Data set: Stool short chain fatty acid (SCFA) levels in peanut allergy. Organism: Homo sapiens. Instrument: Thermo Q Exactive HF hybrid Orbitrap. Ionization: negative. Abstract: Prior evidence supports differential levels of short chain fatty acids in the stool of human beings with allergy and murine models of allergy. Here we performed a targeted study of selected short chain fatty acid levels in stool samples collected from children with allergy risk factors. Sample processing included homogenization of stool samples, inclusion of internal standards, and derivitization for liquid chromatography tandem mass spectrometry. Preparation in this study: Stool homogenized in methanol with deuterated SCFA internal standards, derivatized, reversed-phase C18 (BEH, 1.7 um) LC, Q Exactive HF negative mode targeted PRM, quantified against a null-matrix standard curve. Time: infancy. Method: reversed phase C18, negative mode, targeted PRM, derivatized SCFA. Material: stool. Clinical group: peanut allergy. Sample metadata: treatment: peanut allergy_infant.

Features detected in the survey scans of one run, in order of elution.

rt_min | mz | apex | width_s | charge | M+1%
9.82 | 358.8613 | 5.6e3 | 6 | - | -
9.82 | 463.1390 | 5.4e3 | 3 | - | -
9.82 | 423.1465 | 5.2e3 | 3 | - | -
9.83 | 355.1416 | 2.0e4 | 3 | - | -
9.83 | 322.9045 | 5.5e3 | 6 | - | -
9.83 | 471.2428 | 1.2e4 | 2 | - | -
9.83 | 185.0061 | 6.7e3 | 65 | - | -
9.84 | 413.2010 | 1.4e4 | 3 | - | -
9.84 | 488.8290 | 5.6e3 | 5 | - | -
9.84 | 283.1012 | 5.6e3 | 5 | - | -
9.85 | 317.8924 | 6.6e3 | 76 | - | -
9.85 | 383.2080 | 6.2e3 | 4 | - | -
9.85 | 180.9293 | 6.2e3 | 3 | - | -
9.85 | 207.9570 | 5.1e3 | 2 | - | -
9.85 | 453.2863 | 8.6e3 | 2 | - | -
9.86 | 234.9762 | 8.1e3 | 2 | - | -
9.86 | 324.8824 | 9.2e3 | 20 | - | -
9.86 | 254.1762 | 6.6e3 | 3 | - | -
9.86 | 468.8971 | 5.7e3 | 2 | - | -
9.86 | 345.9019 | 5.2e3 | 4 | - | -
9.86 | 381.1359 | 5.2e3 | 6 | - | -
9.87 | 288.9006 | 6.4e3 | 5 | - | -
9.87 | 255.0334 | 5.6e3 | 6 | - | -
9.87 | 154.0137 | 5.5e3 | 12 | - | -
9.87 | 168.8355 | 5.5e3 | 4 | - | -
9.87 | 270.1670 | 2.5e4 | 1 | - | -
9.87 | 367.9823 | 8.1e3 | 1 | - | -
9.88 | 395.1303 | 8.9e3 | 11 | - | -
9.88 | 180.9291 | 6.8e3 | 5 | - | -
9.88 | 363.8698 | 6.7e3 | 31 | - | -
9.88 | 153.9324 | 5.4e3 | 8 | - | -
9.89 | 176.8166 | 1.4e4 | 6 | - | -
9.89 | 360.1207 | 7.7e3 | 3 | - | -
9.89 | 316.9062 | 5.9e3 | 3 | - | -
9.90 | 388.0246 | 3.0e4 | 3 | - | -
9.90 | 275.1150 | 1.6e4 | 3 | - | -
9.90 | 404.9825 | 1.1e4 | 4 | - | -
9.90 | 178.0251 | 1.0e4 | 3 | - | -
9.90 | 230.7662 | 8.2e3 | 6 | - | -
9.90 | 350.0149 | 6.6e3 | 3 | - | -
9.90 | 370.0138 | 6.1e3 | 4 | - | -
9.90 | 250.0833 | 5.7e3 | 2 | - | -
9.90 | 314.9243 | 5.5e3 | 2 | - | -
9.90 | 430.9288 | 5.3e3 | 14 | - | -
9.90 | 395.1512 | 2.8e4 | 7 | - | -
9.90 | 368.0656 | 2.6e4 | 3 | - | -
9.90 | 394.9535 | 1.9e4 | 2 | - | -
9.90 | 321.1206 | 1.6e4 | 3 | - | -
9.90 | 371.9826 | 1.2e4 | 2 | - | -
9.90 | 361.9852 | 1.1e4 | 4 | - | -
9.90 | 396.9507 | 9.9e3 | 3 | - | -
9.90 | 307.0627 | 9.6e3 | 3 | - | -
9.90 | 328.0473 | 9.4e3 | 2 | - | -
9.90 | 232.7638 | 9.2e3 | 6 | - | -
9.90 | 374.0093 | 8.5e3 | 3 | - | -
9.90 | 180.9229 | 6.8e3 | 10 | - | -
9.90 | 227.0382 | 6.6e3 | 17 | - | -
9.90 | 179.9021 | 6.4e3 | 31 | - | -
9.90 | 165.0549 | 5.5e3 | 5 | - | -
9.90 | 389.8919 | 5.2e3 | 5 | - | -
9.91 | 372.0138 | 2.2e4 | 3 | - | -
9.91 | 254.0937 | 1.0e4 | 2 | - | -
9.91 | 384.0693 | 7.0e3 | 3 | - | -
9.91 | 257.1031 | 6.9e3 | 33 | - | -
9.91 | 352.0129 | 6.7e3 | 3 | - | -
9.91 | 440.0014 | 6.2e3 | 3 | - | -
9.91 | 339.1274 | 5.2e3 | 14 | - | -
9.91 | 415.0113 | 2.6e4 | 3 | - | -
9.91 | 406.0637 | 1.8e4 | 3 | - | -
9.91 | 434.1317 | 1.3e4 | 46 | - | -
9.91 | 234.7613 | 1.0e4 | 6 | - | -
9.91 | 398.8870 | 8.3e3 | 9 | - | -
9.91 | 379.9222 | 8.2e3 | 12 | - | -
9.91 | 377.0082 | 7.9e3 | 3 | - | -
9.91 | 182.9880 | 6.8e3 | 18 | - | -
9.91 | 369.9060 | 6.7e3 | 13 | - | -
9.91 | 363.9816 | 6.7e3 | 3 | - | -
9.91 | 323.9006 | 5.8e3 | 18 | - | -
9.91 | 269.0813 | 5.2e3 | 4 | - | -
9.92 | 334.0817 | 9.9e3 | 4 | - | -
9.92 | 368.0561 | 9.4e3 | 3 | - | -
9.92 | 292.9872 | 7.2e3 | 49 | - | -
9.92 | 358.8613 | 6.9e3 | 10 | - | -
9.92 | 463.8964 | 6.7e3 | 38 | - | -
9.92 | 282.9366 | 6.6e3 | 20 | - | -
9.92 | 187.1334 | 6.0e3 | 2 | - | -
9.92 | 322.9046 | 5.7e3 | 3 | - | -
9.92 | 468.8972 | 5.6e3 | 8 | - | -
9.92 | 400.1517 | 5.2e3 | 2 | - | -
9.92 | 396.1546 | 5.2e3 | 6 | - | -
9.92 | 439.1413 | 8.9e3 | 9 | - | -
9.92 | 269.1398 | 7.0e3 | 9 | - | -
9.92 | 196.8943 | 6.4e3 | 2 | - | -
9.92 | 411.8940 | 5.1e3 | 7 | - | -
9.93 | 174.9142 | 1.3e4 | 5 | - | -
9.93 | 252.8835 | 5.9e3 | 10 | - | -
9.93 | 297.0604 | 1.4e4 | 7 | - | -
9.93 | 282.9500 | 8.2e3 | 46 | - | -
9.93 | 244.9854 | 7.2e3 | 25 | - | -
9.93 | 286.9701 | 6.0e3 | 25 | - | -
